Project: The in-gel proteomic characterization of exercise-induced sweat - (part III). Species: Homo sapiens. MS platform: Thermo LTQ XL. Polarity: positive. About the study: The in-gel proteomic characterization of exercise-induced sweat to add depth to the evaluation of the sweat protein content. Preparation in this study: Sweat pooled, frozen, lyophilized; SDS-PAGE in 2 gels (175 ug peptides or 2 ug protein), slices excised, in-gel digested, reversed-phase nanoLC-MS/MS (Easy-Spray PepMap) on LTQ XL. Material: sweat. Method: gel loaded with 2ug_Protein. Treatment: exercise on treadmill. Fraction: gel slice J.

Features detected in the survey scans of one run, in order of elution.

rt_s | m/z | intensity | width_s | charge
3640 | 657.232 | 6.5e4 | 61 | -
3640 | 893.455 | 6.4e4 | 28 | -
3640 | 640.347 | 5.8e4 | 61 | 3
3640 | 700.118 | 5.5e4 | 52 | -
3640 | 1677.070 | 5.5e4 | 36 | -
3640 | 870.449 | 5.2e4 | 44 | -
3640 | 385.243 | 5.0e4 | 36 | -
3640 | 934.817 | 5.0e4 | 28 | -
3640 | 920.485 | 4.5e4 | 61 | -
3640 | 765.362 | 4.4e4 | 36 | -
3640 | 700.870 | 4.2e4 | 28 | -
3640 | 933.487 | 3.9e4 | 44 | 3
3640 | 366.138 | 3.7e4 | 44 | -
3640 | 1268.806 | 3.4e4 | 36 | -
3640 | 1255.486 | 3.3e4 | 52 | -
3640 | 742.870 | 3.3e4 | 36 | -
3640 | 979.489 | 3.3e4 | 44 | -
3640 | 583.655 | 3.2e4 | 36 | -
3640 | 883.463 | 3.0e4 | 44 | -
3640 | 355.233 | 2.9e4 | 52 | -
3640 | 833.928 | 2.6e4 | 44 | -
3640 | 1256.160 | 2.5e4 | 61 | -
3640 | 875.982 | 1.9e4 | 37 | -
3640 | 691.045 | 1.7e4 | 52 | -
3647 | 923.489 | 2.5e5 | 22 | -
3647 | 1154.108 | 2.3e5 | 22 | -
3647 | 1153.858 | 1.4e5 | 22 | 2
3647 | 1154.610 | 1.4e5 | 22 | -
3647 | 1158.110 | 1.3e5 | 22 | -
3647 | 923.689 | 1.2e5 | 38 | -
3647 | 923.289 | 1.2e5 | 22 | -
3647 | 923.890 | 1.1e5 | 30 | -
3647 | 924.089 | 8.4e4 | 22 | -
3647 | 1157.863 | 7.4e4 | 22 | 2
3647 | 936.482 | 7.2e4 | 52 | 3
3647 | 1158.611 | 6.2e4 | 22 | -
3647 | 1037.537 | 5.7e4 | 44 | 1
3647 | 1677.404 | 5.6e4 | 44 | -
3647 | 954.481 | 4.7e4 | 52 | 3
3647 | 941.465 | 4.3e4 | 52 | 3
3647 | 1422.364 | 3.5e4 | 38 | -
3647 | 926.291 | 3.4e4 | 30 | -
3647 | 970.008 | 2.3e4 | 36 | -
3647 | 920.819 | 1.8e4 | 46 | -
3655 | 927.484 | 3.4e5 | 30 | 1
3655 | 1112.578 | 3.2e5 | 30 | -
3655 | 1113.378 | 3.2e5 | 30 | -
3655 | 927.651 | 2.8e5 | 31 | -
3655 | 927.817 | 2.5e5 | 31 | -
3655 | 928.152 | 1.6e5 | 30 | -
3655 | 1390.972 | 1.3e5 | 30 | -
3655 | 925.690 | 1.1e5 | 31 | -
3655 | 1391.472 | 1.0e5 | 36 | -
3655 | 1156.356 | 9.9e4 | 36 | -
3655 | 1116.176 | 9.3e4 | 23 | -
3655 | 1156.106 | 8.9e4 | 36 | -
3655 | 930.483 | 6.6e4 | 30 | -
3655 | 1116.576 | 6.1e4 | 30 | -
3655 | 1116.783 | 4.5e4 | 30 | -
3655 | 1115.975 | 4.5e4 | 38 | -
3655 | 926.492 | 4.4e4 | 44 | -
3655 | 711.112 | 3.4e4 | 52 | -
3655 | 1160.106 | 3.3e4 | 40 | -
3655 | 995.160 | 2.5e4 | 36 | -
3655 | 769.903 | 2.5e4 | 44 | -
3662 | 1171.587 | 9.8e4 | 31 | -
3662 | 1171.787 | 7.2e4 | 24 | -
3662 | 939.886 | 6.2e4 | 44 | -
3662 | 708.124 | 5.2e4 | 61 | -
3662 | 976.150 | 4.6e4 | 44 | -
3662 | 930.651 | 3.9e4 | 54 | -
3662 | 924.815 | 3.4e4 | 52 | -
3662 | 979.817 | 2.4e4 | 36 | -
3670 | 920.149 | 3.7e4 | 60 | -
3670 | 690.711 | 1.9e4 | 60 | -
3710 | 393.296 | 1.0e4 | 46 | 1
3752 | 433.888 | 9.5e2 | 18 | -
3754 | 413.362 | 8.0e2 | 41 | -
3754 | 492.050 | 7.9e2 | 29 | -
3754 | 374.903 | 7.9e2 | 36 | -
3755 | 668.176 | 9.8e2 | 37 | -
3755 | 727.161 | 9.3e2 | 31 | -
3756 | 759.220 | 7.3e2 | 27 | -
3756 | 354.846 | 6.1e2 | 7 | -
3758 | 966.249 | 7.7e2 | 34 | -
3759 | 818.212 | 1.1e3 | 62 | -
3761 | 374.096 | 1.2e3 | 40 | -
3761 | 350.876 | 6.9e2 | 20 | -
3762 | 353.377 | 1.2e3 | 92 | -
3762 | 363.021 | 8.0e2 | 31 | -
3766 | 401.983 | 1.6e3 | 45 | -
3766 | 799.182 | 1.4e3 | 17 | -
3771 | 565.071 | 8.7e2 | 17 | -
3772 | 375.852 | 7.0e2 | 60 | -
3776 | 476.999 | 9.1e2 | 9 | -
3777 | 374.830 | 9.4e2 | 77 | -
3788 | 367.992 | 7.0e2 | 50 | -
3810 | 409.440 | 6.9e2 | 41 | -
3818 | 507.099 | 9.0e2 | 41 | -
3818 | 756.246 | 7.2e2 | 50 | -
